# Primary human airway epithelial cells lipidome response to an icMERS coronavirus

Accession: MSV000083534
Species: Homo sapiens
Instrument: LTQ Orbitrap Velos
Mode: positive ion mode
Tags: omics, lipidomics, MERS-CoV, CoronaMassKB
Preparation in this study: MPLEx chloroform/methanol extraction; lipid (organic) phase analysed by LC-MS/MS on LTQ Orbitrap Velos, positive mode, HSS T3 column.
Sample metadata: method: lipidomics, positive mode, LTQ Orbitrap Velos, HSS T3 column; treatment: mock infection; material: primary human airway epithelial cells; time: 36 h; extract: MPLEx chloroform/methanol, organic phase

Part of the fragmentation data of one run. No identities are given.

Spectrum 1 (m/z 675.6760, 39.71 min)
184.0731 <100> 338.3404 <21> 185.0770 <16> 321.3129 <12> 97.1013 <7> 118.8440 <7> 285.2949 <7> 380.3195 <6> 615.0555 <6> 607.9824 <6> 608.7734 <6> 618.3782 <6> 408.6646 <5> 399.4586 <5> 335.7865 <5> 498.0147 <5> 186.0249 <5> 395.3468 <5> 497.9745 <5> 395.3757 <5>

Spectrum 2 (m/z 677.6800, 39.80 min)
339.3700 <100> 340.3675 <49> 338.3795 <47> 659.5547 <3> 341.2455 <3>

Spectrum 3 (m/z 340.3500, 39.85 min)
322.3361 <100> 304.2967 <57> 323.3444 <55> 305.2888 <32> 255.2911 <4> 227.1961 <4> 241.2122 <4> 303.3189 <3> 213.2230 <3> 212.2117 <3> 97.0947 <3> 283.3022 <3> 185.1205 <3> 226.2566 <3> 150.1256 <2> 178.1197 <2> 199.2300 <2> 135.1564 <2> 171.1880 <2> 128.1320 <2> 248.2185 <2> 198.2303 <2>

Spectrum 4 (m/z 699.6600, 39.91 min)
601.5883 <100> 681.5851 <67> 682.5378 <48> 639.5637 <42> 579.5930 <38> 641.4810 <37> 602.5847 <29> 614.2623 <27> 656.1247 <26> 184.0903 <26> 363.0443 <21> 388.3029 <19> 615.2974 <18> 580.5427 <18> 642.5357 <16> 683.4229 <16> 664.0180 <15> 558.7930 <14> 362.1418 <12> 254.1244 <12> 623.7026 <12> 369.1541 <11>

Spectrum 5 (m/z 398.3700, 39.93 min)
380.4451 <100> 338.3105 <76> 299.1847 <71> 352.3919 <36> 128.0365 <16> 199.1408 <14> 362.3037 <8> 285.2706 <8> 213.0458 <6> 267.3114 <6> 353.3064 <5> 323.3661 <4> 300.1844 <4> 139.0673 <4> 178.1150 <4> 311.2691 <4> 239.1124 <4> 170.0478 <4> 355.0737 <3> 211.0405 <3> 363.3158 <3> 341.3894 <3>

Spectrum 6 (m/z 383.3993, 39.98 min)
365.3221 <100> 285.3200 <89> 324.3102 <26> 323.2558 <24> 366.3480 <20> 355.3624 <14> 325.2850 <13> 327.1736 <11> 341.2581 <9> 253.2033 <9> 271.2579 <8> 351.4062 <7> 247.3016 <6> 225.1680 <6> 239.2618 <6> 267.2771 <6> 309.2199 <6> 301.2098 <6> 286.0201 <5> 322.2105 <5> 257.2479 <4> 251.1183 <4>

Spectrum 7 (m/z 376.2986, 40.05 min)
358.3243 <100> 359.2173 <44> 341.1930 <20> 320.2141 <15> 340.1633 <15> 316.0966 <13> 293.3453 <11> 215.1237 <10> 110.0941 <8> 241.1210 <7> 373.3113 <7> 182.1774 <6> 291.1527 <6> 240.2357 <6> 139.1389 <6> 191.1310 <6> 330.2983 <6> 194.1896 <6> 109.1266 <6> 179.1544 <6> 292.0599 <5> 239.1527 <5>

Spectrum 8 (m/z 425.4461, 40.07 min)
407.3779 <100> 408.3791 <39> 369.3338 <28> 365.3002 <19> 389.4747 <14> 367.3355 <12> 351.3861 <9> 339.6962 <9> 383.3564 <8> 267.1896 <8> 325.3799 <6> 295.2588 <6> 341.2995 <6> 257.2307 <6> 237.0767 <5> 363.0833 <5> 409.4160 <5> 337.2631 <5> 381.3996 <4> 243.2798 <4> 281.2451 <4> 219.2475 <4>

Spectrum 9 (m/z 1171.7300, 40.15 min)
1129.5001 <100> 1015.1512 <100> 733.5219 <75> 1162.4027 <75> 1153.3966 <72> 1074.4507 <69> 849.3816 <67> 1089.5012 <65> 872.3423 <57> 917.4133 <55> 1135.7539 <54> 1051.5312 <51> 1109.2396 <50> 865.3268 <47> 955.5920 <38> 867.5662 <37> 555.5985 <35> 1131.3256 <30> 1125.6515 <30> 1070.6887 <30> 1148.4160 <27> 851.4868 <26>

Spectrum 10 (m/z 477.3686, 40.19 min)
459.3674 <100> 460.3933 <49> 421.4104 <17> 441.4859 <10> 403.3336 <8> 419.3979 <8> 431.4869 <8> 433.2811 <7> 417.3233 <6> 461.3410 <6> 468.9722 <6> 434.2645 <5> 420.5131 <5> 393.1371 <5> 349.4114 <5> 435.4480 <4> 401.4172 <4> 447.1143 <4> 239.2785 <4> 209.2079 <4> 392.2592 <4> 315.1808 <4>

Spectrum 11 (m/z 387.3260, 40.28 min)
201.1108 <100> 370.3391 <76> 369.3912 <17> 352.3440 <15> 219.2040 <9> 173.0506 <9> 331.2708 <5> 327.0873 <3> 149.1537 <2> 201.9106 <2> 313.2982 <2>

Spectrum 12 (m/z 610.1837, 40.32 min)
355.0698 <100> 285.0095 <37> 221.0841 <29> 299.0615 <24> 149.0448 <21> 239.0946 <17> 281.0511 <14> 400.9842 <10> 415.0367 <9> 418.9951 <8> 167.0553 <7> 344.9761 <6> 225.0429 <4>
